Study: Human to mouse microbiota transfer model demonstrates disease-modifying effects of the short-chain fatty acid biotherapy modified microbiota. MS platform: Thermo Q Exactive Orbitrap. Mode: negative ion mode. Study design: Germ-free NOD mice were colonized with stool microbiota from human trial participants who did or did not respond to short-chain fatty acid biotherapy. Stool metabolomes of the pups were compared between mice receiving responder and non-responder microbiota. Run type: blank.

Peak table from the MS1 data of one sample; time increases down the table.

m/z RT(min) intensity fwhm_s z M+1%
112.0514 27.18 7.2e4 10 - -
177.0411 27.18 6.4e4 17 - -
165.0413 27.18 6.1e4 13 - -
129.0667 27.18 6.1e4 8 - -
97.0291 27.18 4.9e4 10 - -
128.0464 27.18 4.9e4 14 - -
132.0201 27.18 3.0e4 8 - -
128.0715 27.19 1.2e5 31 - -
138.9702 27.19 1.1e5 9 - -
93.0092 27.19 9.9e4 8 - -
98.0357 27.19 9.1e4 14 - -
137.0717 27.19 8.5e4 16 - -
358.8799 27.19 8.4e4 12 - -
135.0198 27.19 8.2e4 14 - -
154.9595 27.19 8.2e4 18 - -
191.0570 27.19 7.6e4 18 - -
194.9056 27.19 7.6e4 12 - -
255.8812 27.19 7.5e4 6 - -
320.8951 27.19 7.4e4 11 - -
116.0251 27.19 7.2e4 22 - -
149.0354 27.19 6.7e4 16 - -
146.0356 27.19 6.5e4 14 - -
192.0776 27.19 4.9e4 4 - -
168.0775 27.19 4.7e4 8 - -
152.0826 27.19 4.7e4 9 - -
235.0821 27.19 4.4e4 10 - -
90.0095 27.19 4.2e4 11 - -
144.9811 27.19 3.6e4 11 - -
105.0455 27.21 1.1e5 20 - -
121.0517 27.21 1.1e5 10 - -
189.0779 27.21 1.1e5 8 - -
160.0513 27.21 9.7e4 16 - -
178.0619 27.21 9.0e4 10 - -
177.0779 27.21 8.2e4 15 - -
193.0726 27.21 7.4e4 19 - -
108.0452 27.21 7.4e4 12 - -
173.0463 27.21 7.3e4 11 - -
129.0191 27.21 7.2e4 9 - -
151.0622 27.21 7.1e4 14 - -
176.0461 27.21 6.9e4 12 - -
205.0726 27.21 6.7e4 11 - -
99.0086 27.21 5.6e4 12 - -
182.0932 27.21 5.2e4 8 - -
150.0556 27.21 4.3e4 13 - -
178.8147 27.23 1.2e5 16 - -
159.0303 27.23 5.1e4 15 - -
180.8125 27.23 5.0e4 7 - -
194.0929 27.23 4.9e4 8 - -
149.0716 27.23 4.1e4 6 - -
154.0983 27.23 3.9e4 6 - -
91.0399 27.24 1.1e5 248 - -
197.9576 27.24 9.2e4 17 - -
101.9806 27.24 5.7e4 24 - -
144.0453 27.24 5.4e4 20 - -
314.8856 27.24 4.8e4 7 - -
307.0838 27.24 4.7e4 6 - -
165.0778 27.24 4.5e4 9 - -
172.1056 27.24 4.0e4 25 - -
174.0668 27.24 3.7e4 7 - -
133.0405 27.26 6.1e4 14 - -
135.0561 27.26 5.8e4 13 - -
297.9166 27.26 5.5e4 10 - -
253.1438 27.26 5.0e4 7 - -
199.9537 27.26 4.1e4 5 - -
153.0553 27.27 3.9e4 7 - -
135.0448 27.29 1.1e5 39 - -
215.7811 27.29 8.6e4 12 - -
513.2879 27.29 5.4e4 7 - -
197.1180 27.29 5.3e4 23 - -
197.0453 27.29 5.2e4 20 - -
85.0293 27.29 4.2e4 7 - -
125.0605 27.29 4.1e4 12 - -
295.2273 27.30 8.1e4 22 - -
700.4780 27.30 7.0e4 7 - -
104.9998 27.30 6.0e4 15 - -
131.0711 27.30 5.5e4 5 - -
290.1756 27.30 5.2e4 6 - -
135.0668 27.30 4.7e4 10 - -
231.1581 27.30 4.1e4 6 - -
122.0245 27.32 1.1e5 63 - -
184.0614 27.32 1.0e5 43 - -
192.1027 27.32 7.6e4 9 - -
238.1081 27.32 5.1e4 17 - -
324.2017 27.32 4.9e4 7 - -
220.9359 27.33 1.0e5 27 - -
186.0779 27.33 7.9e4 11 - -
172.0618 27.33 7.7e4 17 - -
182.0092 27.33 7.2e4 13 - -
111.0085 27.33 7.1e4 18 - -
188.0570 27.33 5.8e4 14 - -
134.0722 27.33 5.8e4 15 - -
202.0727 27.35 7.9e4 14 - -
176.0350 27.35 7.4e4 19 - -
199.1795 27.35 6.4e4 9 - -
127.0762 27.35 6.2e4 19 - -
624.5163 27.35 6.2e4 7 - -
216.0885 27.35 6.0e4 8 - -
138.9873 27.36 1.1e5 19 - -
289.1594 27.36 8.8e4 8 - -
196.8529 27.36 8.5e4 14 - -
224.6750 27.36 7.7e4 6 - -
136.8625 27.36 7.7e4 12 - -
496.3282 27.36 5.9e4 7 - -
141.0555 27.36 4.7e4 21 - -
107.0442 27.38 1.1e5 6 - -
159.9756 27.38 1.0e5 24 - -
222.0766 27.38 9.8e4 6 - -
194.8554 27.38 8.6e4 12 - -
298.1899 27.40 1.1e5 6 - -
496.3019 27.40 7.9e4 8 - -
219.0130 27.40 7.8e4 7 - -
139.0398 27.40 7.7e4 19 - -
266.1509 27.40 7.6e4 9 - -
267.5270 27.40 7.1e4 9 - -
305.0869 27.40 6.7e4 12 - -
113.0605 27.40 5.4e4 19 - -
153.1029 27.41 5.7e4 4 - -
85.9993 27.43 7.3e4 12 - -
251.1647 27.43 6.8e4 6 - -
241.1915 27.44 9.7e4 19 - -
290.0288 27.44 8.0e4 10 - -
224.6743 27.46 1.1e5 12 - -
312.0103 27.46 7.9e4 4 - -
320.8951 27.47 7.4e4 5 - -
213.9635 27.49 9.9e4 24 - -
277.1996 27.49 9.9e4 17 - -
117.0554 27.49 9.5e4 33 - -
385.2333 27.49 9.2e4 6 - -
225.1241 27.49 9.0e4 14 - -
181.0866 27.49 7.9e4 8 - -
341.2801 27.50 1.0e5 11 - -
225.1838 27.50 9.7e4 14 - -
213.1603 27.52 1.2e5 21 - -
271.1661 27.52 8.5e4 20 - -
141.0919 27.52 7.9e4 43 - -
479.1766 27.52 6.7e4 12 - -
222.0768 27.52 6.6e4 11 - -
154.0507 27.52 6.2e4 26 - -
133.0515 27.53 1.1e5 30 - -
152.0714 27.53 1.0e5 38 - -
277.1439 27.53 9.2e4 79 - -
718.4835 27.55 1.1e5 5 - -
287.1612 27.55 9.1e4 19 - -
361.2124 27.56 1.1e5 7 - -
783.4583 27.56 1.0e5 30 - -
164.0350 27.56 9.2e4 40 - -
110.0244 27.56 9.0e4 12 - -
491.3082 27.58 9.7e4 9 - -
385.2336 27.58 9.5e4 6 - -
290.1761 27.58 9.3e4 10 - -
265.1188 27.58 7.9e4 7 - -
92.0654 27.58 6.8e4 29 - -
159.0665 27.59 1.0e5 16 - -
87.0085 27.59 8.3e4 29 - -
376.1740 27.59 8.2e4 9 - -
739.5504 27.59 6.6e4 8 - -
223.1811 27.61 1.0e5 18 - -
155.1074 27.61 9.9e4 30 - -
148.0513 27.63 9.9e4 15 - -
225.1836 27.63 8.9e4 7 - -
119.0499 27.64 5.9e4 31 - -
197.1179 27.66 5.3e4 18 - -
965.6597 27.67 1.0e5 15 - -
170.0820 27.70 6.0e4 6 - -
157.0508 27.72 1.1e5 10 - -
557.2910 27.72 1.0e5 9 - -
249.1492 27.72 6.5e4 13 - -
267.2327 27.72 4.4e4 9 - -
97.0292 27.72 4.4e4 8 - -
113.0354 27.73 7.9e4 18 - -
140.0715 27.73 5.9e4 6 - -
199.1337 27.73 5.6e4 31 - -
111.0561 27.75 9.8e4 12 - -
91.0299 27.75 8.7e4 8 - -
481.3314 27.75 4.9e4 12 - -
108.0206 27.75 3.3e4 5 - -
151.0397 27.76 7.0e4 23 - -
903.6622 27.76 5.9e4 7 - -
165.0190 27.76 5.3e4 10 - -
118.9417 27.78 9.2e4 22 - -
166.9834 27.78 5.7e4 43 - -
253.1435 27.78 4.1e4 6 - -
100.9886 27.78 3.9e4 6 - -
204.6675 27.79 1.2e5 12 - -
451.2626 27.79 9.0e4 4 - -
172.9699 27.79 8.1e4 6 - -
138.0557 27.79 6.3e4 13 - -
289.1594 27.79 5.2e4 10 - -
361.2124 27.79 5.1e4 28 - -
123.0449 27.81 5.0e4 11 - -
172.1055 27.81 4.1e4 10 - -
159.1023 27.81 4.1e4 8 - -
154.0506 27.81 4.0e4 9 - -
88.0401 27.81 3.7e4 8 - -
170.9967 27.81 3.1e4 9 - -
517.2734 27.82 4.7e4 6 - -
127.0398 27.82 4.6e4 12 - -
144.9695 27.82 4.3e4 20 - -
220.1786 27.84 5.3e4 9 - -
200.9416 27.86 6.1e4 30 - -
